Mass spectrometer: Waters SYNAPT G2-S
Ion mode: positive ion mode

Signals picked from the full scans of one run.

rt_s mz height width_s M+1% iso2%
748 531.368 6.4e2 9 - -
749 227.198 3.6e3 10 15 -
749 678.503 1.6e3 6 36 -
749 283.228 8.4e2 7 - -
749 668.641 5.6e2 20 53 -
749 399.279 5.3e2 6 - -
749 427.290 4.9e2 17 - -
750 722.531 9.4e2 6 28 -
750 236.164 5.0e2 7 - -
751 571.449 4.7e2 12 - -
751 265.252 4.7e2 32 - -
752 590.447 2.0e3 6 32 -
752 634.475 1.7e3 5 26 -
753 182.186 4.7e2 51 - -
754 283.224 2.2e3 5 18 -
754 546.418 2.0e3 6 34 -
754 228.230 1.3e3 8 - -
754 297.242 5.1e2 8 - -
754 270.279 2.4e3 4 21 -
754 327.254 1.7e3 5 19 -
754 343.229 9.3e2 5 21 -
754 315.176 5.1e2 7 - -
755 368.431 3.7e3 5 27 -
755 117.064 1.7e3 5 - -
755 502.388 1.4e3 8 33 -
755 708.590 9.7e2 24 - -
755 315.180 6.1e2 10 - -
755 523.318 5.8e2 5 - -
755 507.339 5.0e2 10 - -
756 313.216 1.2e3 27 - -
756 441.332 8.0e2 8 - -
756 485.359 5.4e2 8 - -
757 638.632 1.1e3 24 - -
757 419.286 8.6e2 7 - -
757 391.230 7.0e2 7 - -
757 227.126 5.0e2 3 - -
758 331.228 1.8e3 6 18 -
758 375.256 1.2e3 7 - -
758 194.136 9.5e2 22 - -
758 458.359 6.8e2 8 - -
758 255.210 5.8e2 15 - -
758 329.190 5.6e2 8 - -
758 369.358 5.4e2 11 - -
758 479.288 5.2e2 10 - -
758 709.596 4.8e2 31 - -
759 441.200 1.3e3 4 - -
759 614.466 8.3e2 7 - -
759 414.439 6.4e2 10 - -
759 668.646 6.1e2 17 - -
759 291.231 5.5e2 28 - -
759 435.261 4.9e2 9 - -
761 639.634 5.8e2 22 - -
762 614.506 4.7e2 30 - -
764 118.059 6.0e2 10 - -
765 597.109 4.8e2 17 - -
767 309.206 5.1e3 7 21 -
767 124.958 1.1e3 57 - -
767 614.471 7.9e2 17 - -
767 489.218 5.8e2 14 - -
767 732.477 5.1e2 7 - -
769 144.977 8.9e2 61 - -
769 99.506 6.6e2 57 - -
769 128.112 5.7e2 89 - -
771 115.958 6.8e2 46 - -
771 592.144 4.9e2 24 - -
775 139.982 3.7e3 73 - -
775 341.271 1.8e3 13 - -
775 133.057 8.6e2 11 - -
775 162.098 7.5e2 114 - -
775 283.263 6.1e2 35 - -
777 98.955 5.7e3 60 - -
777 297.242 3.8e3 15 16 -
777 251.046 3.1e3 6 - -
777 228.230 1.3e3 15 - -
777 235.166 6.2e2 91 - -
777 125.101 5.5e2 66 - -
779 141.978 1.5e3 67 - -
779 125.065 6.0e2 45 - -
779 140.076 5.9e2 45 - -
779 165.987 5.5e2 38 - -
779 105.947 4.7e2 76 - -
781 109.070 1.3e3 33 - -
781 122.958 1.1e3 49 - -
781 453.796 8.6e2 29 - -
781 90.500 6.9e2 49 - -
781 606.487 5.6e2 29 97 -
781 672.554 5.5e2 13 - -
781 245.150 5.1e2 63 - -
781 823.348 5.0e2 31 - -
781 126.954 5.0e2 40 - -
781 113.101 4.8e2 84 - -
783 100.950 1.9e3 69 - -
783 180.120 1.3e3 101 - -
783 103.949 8.6e2 122 - -
783 664.485 6.4e2 53 - -
783 167.088 5.5e2 104 - -
783 419.291 5.1e2 9 - -
783 214.106 4.8e2 9 - -
786 363.316 3.7e3 7 - -
786 407.345 2.6e3 7 - -
786 155.124 2.4e3 141 15 -
786 113.957 1.5e3 62 - -
786 96.954 1.2e3 63 - -
786 179.125 1.0e3 44 - -
786 141.953 9.2e2 49 - -
786 139.092 8.2e2 27 - -
786 195.119 7.0e2 13 - -
786 196.152 6.4e2 74 - -
786 220.152 5.6e2 38 - -
786 221.149 4.9e2 82 - -
786 243.134 4.9e2 21 - -
788 341.271 2.8e3 9 - -
788 357.245 1.5e3 9 - -
788 664.536 7.2e2 42 63 -
788 140.988 5.0e2 27 - -
788 218.138 5.0e2 38 - -
788 152.097 4.9e2 35 - -
790 97.962 1.9e3 79 - -
790 191.125 8.1e2 65 - -
790 181.141 6.5e2 45 - -
792 575.123 4.7e2 65 - -
794 269.100 1.2e5 9 16 3
794 441.308 1.8e3 81 - -
794 663.481 1.3e3 57 - -
794 884.707 1.1e3 17 56 -
794 551.521 5.4e2 103 - -
796 241.067 3.7e3 9 16 -
796 612.578 7.1e2 9 - -
796 519.353 5.2e2 15 - -
799 137.982 6.4e2 25 - -
801 133.058 1.1e3 45 - -
801 170.091 6.4e2 19 - -
801 947.782 6.2e2 21 - -
801 458.287 5.4e2 42 - -
803 111.085 4.1e3 123 - -
803 664.564 8.8e2 19 55 -
803 169.140 7.0e2 43 - -
803 182.958 6.7e2 36 - -
803 730.597 6.7e2 15 58 -
803 840.332 5.4e2 119 - -
803 173.077 5.3e2 64 - -
803 137.102 5.2e2 35 - -
803 701.439 4.9e2 47 - -
805 311.258 4.9e3 13 26 -
805 112.081 3.4e3 110 10 -
805 901.464 2.1e3 6 - -
805 917.439 2.0e3 6 44 -
805 896.507 1.5e3 6 - -
805 355.288 1.2e3 15 - -
805 327.233 1.1e3 17 - -
805 568.499 8.8e2 8 - -
807 148.082 1.3e3 95 - -
807 231.135 8.4e2 23 - -
807 371.262 7.6e2 13 - -
807 140.077 7.5e2 71 - -
807 457.305 4.9e2 23 - -
809 153.108 4.7e3 113 - -
809 136.081 2.6e3 115 - -
809 140.113 1.1e3 95 - -
809 164.114 7.7e2 53 - -
809 233.149 5.8e2 59 - -
813 97.069 1.0e3 114 - -
813 139.092 9.2e2 64 - -
813 152.077 5.4e2 34 - -
815 413.275 8.1e2 21 - -
815 570.441 5.3e2 17 - -
815 419.381 5.2e2 8 - -
817 337.239 5.3e2 10 - -
817 698.620 4.8e2 63 - -
819 840.681 1.6e3 19 60 25
819 194.137 1.4e3 93 - -
819 202.106 1.1e3 60 - -
819 179.125 1.1e3 59 - -
819 135.061 8.8e2 74 - -
819 98.065 5.4e2 105 - -
819 176.100 5.0e2 51 - -
819 218.152 4.9e2 74 - -
821 270.280 7.3e3 7 - -
821 190.105 1.7e3 100 - -
821 134.066 1.5e3 109 - -
821 174.086 1.3e3 77 - -
821 120.049 7.4e2 83 - -
821 231.133 7.1e2 80 - -
821 494.581 7.1e2 15 - -
821 107.054 6.9e2 93 - -
821 536.180 5.6e2 32 - -
821 220.116 5.0e2 64 - -
823 151.093 4.0e3 112 - -
823 282.280 1.6e3 9 - -
823 218.137 6.1e2 62 - -
826 110.065 3.9e3 112 - -
826 122.065 2.9e3 113 - -
826 126.097 2.3e3 108 - -
826 442.311 6.0e2 94 - -
826 147.061 5.4e2 81 - -
826 83.053 5.4e2 46 - -
828 550.647 4.6e3 19 42 10
828 163.093 2.7e3 76 16 -
828 165.109 2.2e3 93 - -
828 640.612 2.0e3 11 32 -
828 152.113 1.3e3 63 - -
828 705.528 1.1e3 17 - -
828 189.109 8.4e2 82 - -
828 691.517 7.1e2 38 - -
828 164.089 5.3e2 46 - -
828 200.090 5.0e2 48 - -
828 179.089 4.9e2 42 - -
828 166.093 4.8e2 38 - -
828 121.069 4.8e2 17 - -
830 149.077 2.8e3 107 - -
830 611.601 9.7e2 6 - -
830 123.086 8.6e2 91 - -
830 839.337 7.2e2 15 - -
830 154.129 5.6e2 76 - -
830 193.105 5.3e2 34 - -
830 284.296 4.7e2 11 - -
832 413.275 4.1e3 11 24 -
832 610.599 1.4e3 11 - -
832 111.072 1.0e3 46 - -
832 149.018 6.8e2 17 - -
832 108.049 6.0e2 72 - -
834 429.250 2.1e3 11 26 -
834 165.072 4.8e2 96 - -
837 393.305 2.8e3 11 24 -
837 192.121 2.0e3 101 - -
837 109.070 1.7e3 87 - -
837 137.077 1.7e3 99 - -
837 177.109 1.6e3 97 - -
837 161.077 1.6e3 85 - -
837 176.089 1.3e3 76 - -
837 167.125 1.2e3 113 - -
837 217.118 1.0e3 59 - -
837 133.058 1.0e3 43 - -
837 206.137 9.9e2 72 - -
837 409.279 8.9e2 13 - -
837 113.065 7.2e2 97 - -
837 229.119 6.6e2 25 - -
837 208.153 6.5e2 32 - -
837 227.101 6.2e2 23 - -
837 243.134 5.8e2 42 - -
837 125.103 5.7e2 15 - -
837 125.084 5.7e2 23 - -
837 70.058 5.4e2 56 - -
837 137.088 4.7e2 43 - -
839 175.093 2.4e3 88 - -
839 138.097 2.2e3 114 - -
839 150.097 2.0e3 107 - -
839 204.121 1.1e3 79 - -
839 95.054 7.5e2 84 - -
839 125.076 7.3e2 114 - -
839 187.094 6.9e2 19 - -
839 123.060 6.4e2 42 - -
839 325.276 6.2e2 8 - -
839 193.141 5.9e2 13 - -
839 696.678 4.8e2 15 - -
839 203.101 4.8e2 38 - -
839 205.118 4.7e2 57 - -
841 178.105 1.6e3 106 21 14
841 948.789 5.7e2 23 - -
841 174.073 5.6e2 37 - -
841 761.602 5.2e2 49 - -
843 124.081 4.4e3 107 - -
843 796.651 2.4e3 17 60 -
843 219.133 8.1e2 92 - -
843 216.121 7.2e2 21 - -
843 81.038 5.5e2 95 - -
843 703.577 5.4e2 96 - -
843 220.154 5.4e2 46 - -
845 135.073 6.8e2 40 - -
845 121.070 5.7e2 21 - -
845 297.219 5.7e2 17 - -
847 668.522 6.2e2 9 - -
851 666.665 1.3e3 11 50 -
851 188.089 9.7e2 81 - -
851 181.104 9.5e2 68 - -
853 152.097 4.9e2 26 - -
855 947.779 1.3e3 37 - -
855 693.559 5.0e2 26 - -
856 722.581 6.6e2 20 - -
856 747.582 6.5e2 39 - -
856 691.542 5.6e2 21 - -
858 457.283 1.3e3 23 35 20
858 733.568 8.1e2 21 - -
858 150.084 6.0e2 22 - -
858 692.522 5.5e2 31 - -
858 565.334 5.1e2 23 - -
858 717.539 5.0e2 33 - -
860 705.535 1.6e3 26 63 -
860 839.329 1.1e3 41 - -
860 413.332 1.0e3 7 - -
860 635.514 7.2e2 40 78 -
860 761.597 7.1e2 19 59 -
860 931.797 7.0e2 46 74 -
860 228.267 6.8e2 33 - -
860 948.779 6.6e2 19 37 -
860 720.557 6.4e2 37 - -
860 666.670 6.1e2 18 - -
860 429.310 6.0e2 10 - -
860 122.918 5.4e2 18 - -
860 473.315 5.1e2 12 - -
863 369.303 1.0e3 6 - -
863 152.113 8.6e2 22 - -
863 677.503 8.4e2 16 38 -
863 189.110 7.3e2 28 - -
863 931.807 5.9e2 92 87 -
863 506.203 5.3e2 22 - -
863 721.556 4.9e2 39 - -
865 522.614 2.0e3 15 43 -
865 182.187 9.1e2 26 - -
865 694.061 6.1e2 15 - -
865 242.925 5.9e2 17 - -
865 258.898 5.7e2 11 - -
865 734.575 5.3e2 31 - -
867 752.620 2.9e3 10 35 12
867 691.521 8.4e2 11 - -
869 621.400 5.3e2 13 - -
870 719.552 1.4e3 28 - -
870 301.078 5.8e2 22 - -
873 338.346 2.9e3 9 21 -
873 122.958 1.0e3 19 - -
876 98.955 2.4e4 9 - -
876 139.982 1.6e4 9 - -
876 100.950 8.5e3 9 6 16
876 453.796 8.3e3 9 - -
876 141.978 5.5e3 9 - -
876 124.959 3.4e3 9 - -
876 115.958 2.5e3 9 - -
876 90.501 2.3e3 7 - -
876 250.861 1.5e3 7 - -
876 165.986 1.5e3 9 - -
876 99.962 1.5e3 10 - -
876 117.954 1.1e3 10 - -
876 69.987 1.0e3 9 - -
876 99.506 9.8e2 12 - -
876 143.953 8.8e2 10 - -
876 126.954 8.4e2 9 - -
876 143.975 8.1e2 9 - -
876 91.498 8.0e2 9 - -
876 101.958 7.2e2 10 - -
876 78.992 7.0e2 9 - -
876 112.960 5.6e2 11 - -
876 167.982 5.2e2 11 - -
876 145.949 5.2e2 11 - -
876 96.966 5.2e2 9 - -
876 79.990 4.9e2 9 - -
878 84.953 1.3e4 9 - -
878 140.990 1.3e3 11 - -
878 184.881 1.0e3 7 - -
878 156.885 5.8e2 8 - -
878 97.985 5.5e2 6 - -
878 243.883 5.2e2 9 - -
880 87.998 6.2e2 12 - -
881 137.959 1.0e3 15 17 -
883 114.096 1.2e3 6 - -
883 178.130 5.4e2 16 - -
892 101.943 1.4e3 11 - -
892 131.924 7.7e2 11 - -
